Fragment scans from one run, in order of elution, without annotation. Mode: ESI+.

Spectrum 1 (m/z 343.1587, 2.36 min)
99.0435 46
105.0319 708
106.0332 55
129.0527 57
132.0991 44
140.0659 44
163.0741 999
164.0770 150
170.1210 55
173.9937 48
176.1086 46
188.1405 46
193.0426 46
214.1588 55
239.0622 44
284.0621 48
301.0531 51
341.1870 84

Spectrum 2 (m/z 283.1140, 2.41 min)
125.0923 61
175.0311 67
183.0997 71
189.0900 63
192.0852 57
193.0852 90
201.1815 73
205.0834 75
206.1154 57
211.0990 59
219.0746 63
239.0529 59
260.0664 59
265.1404 193
267.1127 69
268.0774 119
281.1340 404
283.1134 999

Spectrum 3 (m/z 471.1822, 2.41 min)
109.0653 37
129.1054 35
196.0485 39
210.0833 50
211.0945 60
234.0873 42
243.0839 127
244.0740 37
252.0842 53
283.0610 37
293.0997 45
317.0761 47
353.9092 39
391.1427 39
455.2903 37
468.9667 44
469.1592 60
471.1832 999

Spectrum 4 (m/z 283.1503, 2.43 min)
111.0813 60
159.9693 68
163.0392 73
165.0943 60
171.9749 63
210.0760 68
219.0187 65
219.0570 63
221.1082 71
223.0890 71
250.9554 68
263.0728 63
264.0411 68
265.1394 210
274.9977 65
281.1006 95
281.1364 283
283.1517 999

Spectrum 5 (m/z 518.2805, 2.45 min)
110.0705 159
172.1027 188
181.0448 100
181.1101 100
196.0680 100
227.0951 122
228.1298 122
253.0868 140
283.1391 133
300.0570 96
337.1031 203
359.1159 103
498.4953 269
507.4927 151
510.0042 96
512.2700 125
515.0066 103
518.2814 999

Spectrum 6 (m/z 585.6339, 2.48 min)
129.1007 72
187.1057 56
189.0849 37
203.0654 36
217.0782 40
253.0948 30
268.1534 49
298.1428 38
323.1396 33
343.1897 32
345.1298 34
365.1326 57
458.2258 40
480.2168 34
482.2382 71
491.2326 41
583.2583 33
585.6345 999

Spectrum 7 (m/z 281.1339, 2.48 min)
120.0421 84
121.0703 107
125.0978 103
129.0647 95
132.0862 88
139.1098 137
153.0846 92
166.0854 92
175.1205 88
175.1494 111
177.1257 95
216.1008 122
217.0195 92
236.1079 111
265.1394 160
266.0186 92
268.0687 92
281.1340 999

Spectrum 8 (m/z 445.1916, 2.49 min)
145.0608 98
164.1249 91
191.0787 88
237.1079 98
245.0722 121
247.1315 264
248.0974 82
248.1287 121
253.0699 85
264.1500 134
265.1410 999
266.1442 206
267.1447 111
315.1048 91
405.8744 88
413.9531 95
425.2296 95
443.2556 82

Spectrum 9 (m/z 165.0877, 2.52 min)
91.0536 345
96.9592 345
105.0325 863
106.0387 308
109.0474 321
109.1026 259
110.0683 382
114.9436 284
123.0472 259
131.0486 259
132.0510 271
138.9832 259
139.9827 308
143.9751 259
152.0409 284
153.0575 321
163.0723 999
165.0888 419

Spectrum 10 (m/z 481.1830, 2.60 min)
122.0338 103
137.0581 999
161.0612 115
169.0439 107
191.0635 146
194.0712 170
222.0561 103
225.0959 130
254.0882 194
265.0830 130
285.1042 225
297.1124 138
298.1141 158
309.1222 391
315.1202 841
327.1169 107
451.1762 166
452.1816 154

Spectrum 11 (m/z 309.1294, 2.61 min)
97.0630 90
105.0296 80
146.0605 97
149.0964 80
153.0698 80
155.0638 87
155.1158 84
182.0225 87
201.1092 136
225.1218 94
235.0033 87
265.1991 94
266.1354 87
283.0141 87
299.1518 87
307.0985 90
307.1476 174
309.1290 999

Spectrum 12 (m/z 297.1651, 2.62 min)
99.0415 94
102.9474 98
105.0329 176
177.0881 293
193.0922 101
197.0575 98
199.0440 98
213.1126 137
225.0849 121
232.1441 113
237.0985 101
251.1018 117
257.2459 176
277.1247 105
279.0712 98
295.1102 199
295.1384 125
297.1631 999

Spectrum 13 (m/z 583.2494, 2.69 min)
219.0952 43
221.0802 43
221.1172 31
239.0867 31
241.1006 133
252.0526 33
267.1514 46
337.1008 45
343.1124 37
363.1384 39
365.1344 999
365.1922 46
366.1370 223
367.1716 42
367.2078 49
368.2057 37
411.2393 34
579.9898 33

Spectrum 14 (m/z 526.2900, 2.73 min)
139.0559 270
151.0432 419
181.0472 470
203.1008 260
238.0979 260
265.1363 330
267.1113 310
268.0787 360
268.1567 290
281.1353 769
282.1385 330
283.1421 280
284.1525 320
285.1856 280
291.1106 390
337.1089 340
365.1314 479
526.2874 999

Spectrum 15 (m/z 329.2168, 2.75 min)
95.0463 36
105.0324 76
119.0466 25
119.0836 28
137.0556 45
149.0578 194
155.1069 62
158.0869 34
175.1179 40
207.1356 40
247.1308 30
291.1221 22
294.1786 45
311.1208 24
313.1042 36
313.2013 22
327.2120 29
329.2161 999

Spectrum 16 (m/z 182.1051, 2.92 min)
101.0942 13
107.0690 127
108.0728 17
113.0250 15
128.0571 22
131.0350 20
145.0159 29
147.0303 16
149.0460 14
154.0729 31
157.0491 15
159.9643 12
163.0262 20
163.1315 999
164.1362 54
165.1390 18
166.1323 20
182.1044 471

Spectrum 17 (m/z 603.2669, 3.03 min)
153.0227 23
181.0476 42
191.0359 35
209.0466 226
210.0520 22
227.0576 442
228.0615 37
245.0679 479
246.0730 39
247.0748 21
263.0787 233
264.0821 23
265.1002 24
365.1388 37
415.1627 999
416.1661 185
417.1646 52
433.1725 57

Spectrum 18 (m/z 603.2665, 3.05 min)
190.0616 81
207.0600 104
209.0482 128
227.0559 391
228.0586 115
245.0657 602
246.0707 81
263.0788 110
265.1377 83
361.1228 97
365.1367 146
366.1293 83
403.6547 86
415.1626 999
416.1630 253
417.1584 117
433.1699 91
500.7944 112

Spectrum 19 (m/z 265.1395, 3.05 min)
115.0539 112
121.1032 90
128.0572 69
130.0764 65
139.1099 55
147.0399 74
167.1024 78
173.0574 110
190.0593 118
205.0834 251
207.0910 86
209.1164 527
217.0845 74
218.0929 57
231.1341 72
249.1101 94
249.1488 114
265.1396 999

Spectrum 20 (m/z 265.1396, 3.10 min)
103.0544 33
111.0775 33
121.0622 55
145.0986 44
151.0689 37
155.1030 76
160.0536 33
173.1125 54
207.0927 36
209.1143 147
229.1411 70
230.1382 41
235.0655 36
235.0949 40
246.1440 52
249.1459 110
263.1284 106
265.1393 999

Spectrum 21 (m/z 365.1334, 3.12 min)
109.0757 19
115.1079 18
143.0796 17
155.0629 21
182.0521 19
183.1186 17
243.1025 25
248.1369 20
255.9883 18
260.1466 19
274.1050 26
296.0344 19
325.0930 22
339.0919 19
355.1896 18
363.1356 21
363.1712 44
365.1341 999

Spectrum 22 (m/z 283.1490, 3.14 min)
95.0812 47
130.0715 51
133.1004 57
139.1074 60
153.0681 60
165.0668 85
169.0878 55
193.1613 51
203.0639 47
209.1193 62
249.1507 70
253.0833 189
254.0869 62
263.1247 47
265.1393 77
267.1516 57
281.1694 59
283.1496 999

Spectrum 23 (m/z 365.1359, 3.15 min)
144.0801 30
149.0524 36
150.0619 21
173.1345 21
177.0225 22
193.1281 24
226.0893 26
248.1358 77
249.1482 22
255.0728 21
282.1251 25
295.1420 21
309.2002 21
332.1640 23
363.1446 36
363.1758 29
363.2120 29
365.1351 999

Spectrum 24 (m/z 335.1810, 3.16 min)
105.0316 113
106.0367 58
106.9926 66
123.0460 58
139.1097 60
149.0594 105
150.0572 194
185.1093 105
202.0401 76
238.0701 71
240.0775 60
248.0785 63
252.1188 60
260.0726 73
277.1414 66
283.1434 60
295.0872 60
335.1819 999

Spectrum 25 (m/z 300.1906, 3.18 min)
95.0482 102
105.0324 166
111.1137 98
123.0785 102
130.0083 98
143.1105 106
177.0569 98
177.0894 287
189.1306 98
201.2125 113
202.1066 102
223.0801 98
257.2476 128
258.2398 136
263.1341 98
282.1783 441
283.1880 128
300.1894 999

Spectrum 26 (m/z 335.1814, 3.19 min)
90.1245 209
97.0277 191
105.0316 400
106.0344 372
150.0613 500
171.1006 200
178.0477 236
181.0532 218
197.1412 200
205.1203 200
212.0922 200
263.0792 200
269.1147 263
273.1446 218
315.0378 245
333.0887 263
333.1250 390
335.1797 999

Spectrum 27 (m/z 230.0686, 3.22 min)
104.8830 20
105.0323 501
106.0354 93
117.0012 28
149.0584 999
150.0616 177
160.9900 79
163.0222 44
179.0019 96
186.9562 38
197.0104 38
207.0502 40
211.0949 663
212.0986 132
213.1069 34
213.1562 26
215.0218 58
230.0684 919

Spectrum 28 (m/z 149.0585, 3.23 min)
104.9991 6
105.0326 341
106.0359 46
108.0213 5
109.0287 6
119.0510 6
132.0009 7
133.0730 5
145.0746 5
149.0584 999

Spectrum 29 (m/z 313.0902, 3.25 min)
105.0317 394
133.0621 200
147.1133 107
149.0580 999
150.0634 104
151.0385 220
181.0528 127
199.0810 90
211.0704 117
225.0818 94
251.1053 100
261.1833 107
264.1445 97
267.1938 117
279.1347 384
291.0406 104
295.0792 174
296.1564 114

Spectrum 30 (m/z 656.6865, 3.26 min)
181.0487 999
182.0515 123
187.1056 123
199.0611 192
206.1267 99
231.1335 110
241.1385 130
292.1134 99
313.1570 103
317.1622 137
325.0891 144
343.1019 678
505.9641 99
525.8143 99
573.3178 110
573.6202 103
638.2167 110
656.6840 520

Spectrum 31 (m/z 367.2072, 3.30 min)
121.0659 40
167.0670 59
185.1132 61
186.1170 29
189.1467 26
199.1215 30
209.0916 33
227.1338 28
243.0346 30
250.1716 31
251.1251 153
283.2047 28
293.1349 67
309.1671 81
321.1035 38
365.1337 999
365.1920 137
367.2070 393

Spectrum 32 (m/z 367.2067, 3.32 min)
125.0445 31
141.1148 33
173.0586 32
175.9106 32
177.0834 31
181.0828 32
183.1023 37
187.1110 32
232.1310 31
234.1160 31
251.1225 195
252.1290 55
289.1341 39
293.1335 34
309.1647 131
365.1343 999
365.1920 146
367.2083 520

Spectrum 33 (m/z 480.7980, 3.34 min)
131.0699 174
133.0831 380
137.0579 218
177.1111 194
188.0976 174
221.1376 147
232.1280 194
243.1545 151
254.1370 163
287.1745 127
297.1093 123
309.1855 131
327.2042 131
472.2909 309
472.7914 190
479.2322 234
479.2751 373
480.7972 999

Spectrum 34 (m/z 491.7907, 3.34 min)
133.0821 359
166.0818 90
177.1089 241
191.0313 101
220.0468 117
228.1358 101
229.0728 90
243.1535 94
320.6773 97
480.7974 573
481.2970 174
481.8098 473
483.2734 811
483.7816 396
489.2388 97
489.3083 496
489.8185 349
491.7905 999

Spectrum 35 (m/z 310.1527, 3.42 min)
101.0575 209
111.0426 202
112.0446 46
129.0554 139
201.1103 845
202.1131 169
203.0228 42
212.0957 43
229.0896 55
273.1685 924
274.1714 253
275.0771 120
275.1679 55
291.1779 999
292.1819 211
293.2044 47
308.2038 58
310.1527 420

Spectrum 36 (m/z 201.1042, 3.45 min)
91.0516 73
101.0593 746
103.0382 67
109.0590 67
109.1022 91
111.0421 999
112.0482 118
115.0736 70
117.0398 70
119.0823 78
121.0962 132
129.0535 907
139.1106 440
155.1036 107
163.1532 67
165.0890 73
183.0988 169
185.1210 89

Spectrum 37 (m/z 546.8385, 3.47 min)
115.9583 141
126.0982 90
133.0863 127
233.0790 124
252.0871 87
317.7040 131
337.1028 409
338.1024 107
339.1135 94
340.7153 94
481.7971 97
486.8638 101
525.3193 104
532.3051 90
538.8253 127
545.1978 285
545.2660 94
546.8393 999

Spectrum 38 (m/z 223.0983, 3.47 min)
98.9781 613
121.0003 500
125.0956 591
137.0631 591
139.0558 704
141.9639 522
146.0748 613
150.9983 545
160.0773 522
164.1095 591
167.1067 567
178.0768 726
185.1418 545
198.1453 999
201.0996 591
207.1392 908
212.0892 863
217.0926 522

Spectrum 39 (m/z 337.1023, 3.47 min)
99.0474 32
109.1026 29
139.1097 31
151.0789 31
166.1688 24
175.1519 24
200.0634 25
229.0885 25
234.0958 25
236.0956 29
247.0899 34
257.0611 25
257.1216 35
289.0731 29
327.1068 30
335.1446 30
335.1814 137
337.1032 999

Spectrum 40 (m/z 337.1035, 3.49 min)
127.0780 40
153.0526 39
156.0531 34
174.9731 36
175.1467 34
177.1045 34
181.0179 36
183.1023 34
197.0183 39
216.0891 37
217.1132 49
235.1739 45
236.9334 54
258.0936 49
263.0759 40
325.6593 39
335.1830 494
337.1033 999

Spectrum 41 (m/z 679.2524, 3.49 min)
107.0865 152
121.0593 95
157.0918 106
181.0481 93
211.1078 88
249.1444 95
335.1832 134
337.1039 559
337.1992 126
338.1048 165
365.1320 999
366.1369 311
393.1148 80
393.2331 75
415.2646 77
436.2672 77
466.0346 77
516.6216 75

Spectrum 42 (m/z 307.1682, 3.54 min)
107.0475 921
108.0519 113
129.0670 148
131.0473 999
133.0637 336
137.0958 187
149.0939 238
157.0645 152
159.0796 117
173.0947 328
187.1096 441
189.1219 172
201.1159 148
213.1235 304
235.1335 160
273.1675 113
291.2012 246
307.1711 800

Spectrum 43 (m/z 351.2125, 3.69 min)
137.0958 21
153.0871 20
178.9668 22
185.1040 24
187.0376 21
197.0017 20
209.1549 24
211.0800 21
231.1334 22
263.0960 22
271.1570 25
299.1655 22
299.2102 22
305.1790 22
321.1259 25
349.1608 66
349.1989 126
351.2129 999

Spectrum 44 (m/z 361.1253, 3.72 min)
105.0315 265
106.0381 112
139.0347 100
153.0531 91
163.0733 999
164.0761 68
165.0777 91
181.0463 93
226.0646 91
313.1199 68
322.1064 68
329.1001 466
330.1034 179
333.1347 79
336.1050 68
358.9876 68
359.1209 869
361.1221 119

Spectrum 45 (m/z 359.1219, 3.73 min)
101.9835 60
105.0328 475
106.0358 86
137.0562 68
140.0470 63
147.0786 60
155.1018 76
163.0741 881
164.0771 154
168.1069 63
175.1047 60
227.1608 68
242.0934 65
251.1191 76
287.1632 94
307.2081 70
333.1266 86
359.1231 999

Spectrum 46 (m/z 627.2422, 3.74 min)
133.0624 135
149.0629 266
167.0671 157
167.1056 171
181.0493 222
191.0687 277
193.1226 168
209.0790 999
210.0760 153
221.0802 153
263.0919 124
288.6914 131
361.2136 124
372.7305 117
417.1560 117
425.7546 179
509.6692 117
625.2526 131

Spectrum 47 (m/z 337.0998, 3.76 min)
111.0446 35
137.0531 41
149.1061 35
151.1133 29
163.0721 31
166.0792 29
175.1152 31
187.0322 30
193.0895 31
219.1717 40
238.1071 31
255.1522 50
276.0768 32
279.1418 29
295.0646 32
306.1349 30
335.1825 521
337.1024 999

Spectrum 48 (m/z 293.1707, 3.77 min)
108.0592 100
111.1179 103
141.0910 103
150.1007 103
165.1249 139
175.1458 123
181.1177 167
191.1109 103
193.1570 235
201.1087 155
207.1355 127
209.1165 243
241.1169 103
253.0826 119
265.1050 107
275.2013 127
291.1585 318
293.1694 999

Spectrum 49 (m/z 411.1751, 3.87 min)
105.0308 39
160.9900 35
197.0092 34
215.0188 18
217.0820 999
218.0848 160
219.0869 17
223.0787 119
224.0788 20
225.0758 19
232.0841 21
235.0921 16
287.0481 17
305.0538 33
311.1190 52
312.1232 19
313.1129 16
409.2524 17

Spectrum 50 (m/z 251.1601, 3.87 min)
91.0539 53
107.0852 51
109.0641 49
118.0702 44
127.0085 47
135.0780 44
148.1051 47
169.1188 47
177.0912 51
179.0013 47
195.1019 73
208.1381 53
217.1542 51
233.1477 47
235.0764 51
240.0990 49
249.1470 97
251.1589 999

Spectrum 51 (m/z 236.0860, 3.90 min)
105.0324 578
118.0421 67
122.1072 50
130.0672 54
160.9884 74
163.0738 999
179.0014 130
196.0573 52
197.0105 123
214.0655 54
215.0181 166
216.0832 52
218.0819 61
223.0785 560
224.0815 54
229.2330 56
232.0817 115
234.0824 104

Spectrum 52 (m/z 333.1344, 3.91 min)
105.0312 115
149.0586 999
150.0606 288
167.0682 115
187.0158 78
198.0774 92
236.0828 238
238.8653 78
245.0883 193
251.1641 109
252.1661 78
296.1870 104
315.1193 350
316.1269 92
317.1266 101
331.1106 104
331.1840 90
331.2247 106

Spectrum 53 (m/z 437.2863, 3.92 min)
111.0277 80
123.0890 83
177.0859 107
190.1309 86
207.1383 74
216.0393 74
218.1690 74
273.1575 80
278.1418 74
286.1095 74
290.1389 83
299.0278 74
325.1213 83
333.1574 74
381.2187 107
435.2267 273
435.2762 409
437.2825 999

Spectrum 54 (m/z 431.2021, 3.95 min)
105.0677 47
125.0221 49
177.0854 54
185.0659 51
185.1201 46
217.0825 74
227.1222 119
228.1055 54
235.0793 49
236.0898 65
237.1081 999
238.1123 70
245.0813 46
261.1138 51
281.1320 49
395.2260 56
415.2309 116
429.1469 61

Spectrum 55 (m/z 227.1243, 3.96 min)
99.0493 90
105.0655 78
109.1011 74
111.0424 68
121.0943 121
149.0590 74
149.1327 68
156.1301 78
163.1126 90
168.0652 78
171.1077 74
181.1570 74
189.0358 74
193.1197 68
203.0525 84
207.1382 130
225.0926 68
227.1241 999

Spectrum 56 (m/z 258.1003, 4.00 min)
105.0319 349
106.0344 39
117.0941 33
123.0417 31
160.9882 36
163.0742 999
164.0774 155
179.0068 32
197.0094 34
217.0844 48
225.1441 28
236.0831 95
237.0926 21
239.1265 351
240.1302 101
241.1363 29
245.0913 67
258.0996 237

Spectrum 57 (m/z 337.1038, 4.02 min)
99.0395 41
150.9846 41
160.9853 48
168.0475 44
170.0613 43
186.1468 43
189.0359 39
201.1109 64
215.0178 46
229.0976 39
235.9704 46
274.1886 41
297.0651 56
303.1533 77
313.1245 52
318.6794 43
335.1805 112
337.1040 999

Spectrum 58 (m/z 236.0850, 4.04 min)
105.0325 289
117.0886 117
123.0423 35
163.0746 999
179.0005 15
184.0703 13
214.0749 14
215.0192 12
217.0846 11
219.1481 10
223.0805 33
236.0863 90

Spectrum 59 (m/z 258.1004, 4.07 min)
105.0321 282
106.0348 72
117.0890 211
123.0423 31
160.9894 67
163.0744 999
164.0765 217
165.0763 43
178.9982 122
197.0131 88
197.0821 29
206.0799 48
236.0871 47
239.1261 779
240.1293 237
245.0942 63
256.1280 20
258.0999 393

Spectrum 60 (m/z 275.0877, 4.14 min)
105.0307 168
109.1060 81
116.9968 81
125.0623 74
137.0586 71
155.0712 74
157.0632 74
160.9893 74
185.0959 77
201.1025 74
203.1858 71
217.0872 151
223.0741 84
233.1418 74
239.0682 90
253.1047 81
259.2035 77
275.0878 999

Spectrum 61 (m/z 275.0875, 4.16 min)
103.0544 63
109.0611 68
132.0474 56
139.8282 58
152.0409 63
159.0001 56
169.9265 60
177.1654 56
207.0583 65
214.0901 82
217.0819 116
241.1446 68
244.0772 70
267.0540 90
268.1566 58
273.1347 60
273.1653 77
275.0872 999

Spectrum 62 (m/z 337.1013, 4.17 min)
91.0536 40
105.0336 39
119.0834 42
129.9924 42
173.1292 45
189.1289 39
240.9810 49
254.1654 54
256.1535 42
267.0256 72
284.0317 49
295.1420 44
302.2147 40
317.2167 47
335.0946 55
335.1797 96
335.2191 248
337.1018 999

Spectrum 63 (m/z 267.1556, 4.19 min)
105.0677 64
109.0237 76
113.0924 76
117.0592 73
123.1123 61
125.0889 64
129.0715 61
135.1150 70
143.0867 64
155.1083 108
197.0463 70
204.1846 64
205.1232 67
209.1577 67
251.1223 61
262.0547 64
265.1386 102
267.1541 999

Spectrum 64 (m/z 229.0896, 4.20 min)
105.0306 91
129.0202 96
167.0029 72
177.0453 84
183.0741 117
185.0147 60
185.9543 65
187.1190 117
193.0614 60
195.0754 77
200.0916 62
203.0208 60
208.1239 77
209.1540 129
217.1015 98
225.0860 72
227.1601 125
229.0885 999

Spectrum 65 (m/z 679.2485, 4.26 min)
107.0431 80
117.0635 119
123.0776 94
128.0593 88
129.0702 80
131.0852 99
267.1645 80
337.1021 340
338.1057 185
364.9982 83
365.1340 999
366.1382 144
367.1464 83
367.2008 108
423.9923 86
441.7660 80
513.6941 80
677.3883 99

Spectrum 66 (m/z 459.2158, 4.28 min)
115.0527 114
119.0465 99
133.0981 107
160.9906 103
165.0479 103
197.0099 103
199.1309 111
207.1068 99
223.0829 248
249.1380 130
289.1847 114
305.1432 126
353.2023 103
383.1638 156
402.1737 111
425.2441 137
456.2284 999
457.2226 625

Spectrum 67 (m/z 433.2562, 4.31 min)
125.0929 237
129.0541 142
214.1121 111
215.1268 176
216.1264 166
227.1274 567
231.1232 120
245.1380 558
246.1426 166
317.1692 120
343.1612 111
395.1805 111
397.2195 259
398.2263 157
413.1564 120
415.2335 999
416.2355 244
433.2533 200

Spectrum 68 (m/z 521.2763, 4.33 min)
107.0845 100
109.0258 74
139.1074 86
160.9832 106
179.0000 131
197.0111 91
197.0882 77
201.0790 223
219.0883 97
232.1017 80
377.1592 254
378.1712 103
386.1858 77
395.1720 999
396.1779 166
413.1844 94
451.3281 103
519.3111 228

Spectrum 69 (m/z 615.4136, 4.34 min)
183.0659 278
201.0787 333
219.0895 636
220.0917 122
237.0977 406
303.1128 128
319.1296 107
327.1862 318
337.1021 220
345.1949 406
363.2039 999
364.2059 125
414.7341 101
419.2202 95
489.3117 440
490.3074 122
507.3096 119
613.3309 104

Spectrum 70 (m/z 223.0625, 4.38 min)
109.0632 163
116.9990 226
119.0856 201
123.0471 157
125.0934 283
130.0763 163
135.0796 245
137.0082 276
151.0218 270
152.9936 170
190.0268 176
190.9994 603
196.9765 276
207.0307 999
208.0324 276
209.0123 383
215.0174 302
223.0642 490

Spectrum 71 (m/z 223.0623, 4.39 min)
105.0300 457
121.0965 351
122.0347 255
136.1174 266
155.9736 266
165.1273 617
169.0307 361
175.0914 351
178.9700 255
191.0018 701
191.9985 276
197.0574 255
207.0315 999
208.0298 627
209.0079 574
211.0683 276
214.1004 255
223.0645 659

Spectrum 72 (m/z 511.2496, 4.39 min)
95.0831 71
111.0445 71
127.0735 76
166.0910 76
197.1299 74
203.9885 88
209.1605 71
221.1383 85
249.0847 71
261.1107 71
313.1772 76
321.1101 102
365.1424 71
411.1705 71
461.3423 74
509.2468 88
509.3118 141
511.2523 999

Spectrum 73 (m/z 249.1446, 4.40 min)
105.0295 52
124.0681 62
150.0616 57
161.1280 67
173.0338 57
173.1317 54
178.0794 60
190.0569 62
195.0752 62
197.1355 62
207.1011 75
213.1066 62
231.1484 62
232.0682 57
233.1511 88
235.0763 62
247.1288 449
249.1441 999

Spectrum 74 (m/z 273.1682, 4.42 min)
95.0870 91
111.0438 230
115.0737 82
129.0537 315
137.0940 230
165.0903 489
171.1208 98
183.0991 999
184.1048 189
201.1113 318
246.1502 154
249.0691 85
253.1806 88
254.1559 95
255.1592 195
257.0727 82
271.1894 129
273.1674 101

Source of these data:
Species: Homo sapiens
MS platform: maXis
Material: skin swab
Dataset: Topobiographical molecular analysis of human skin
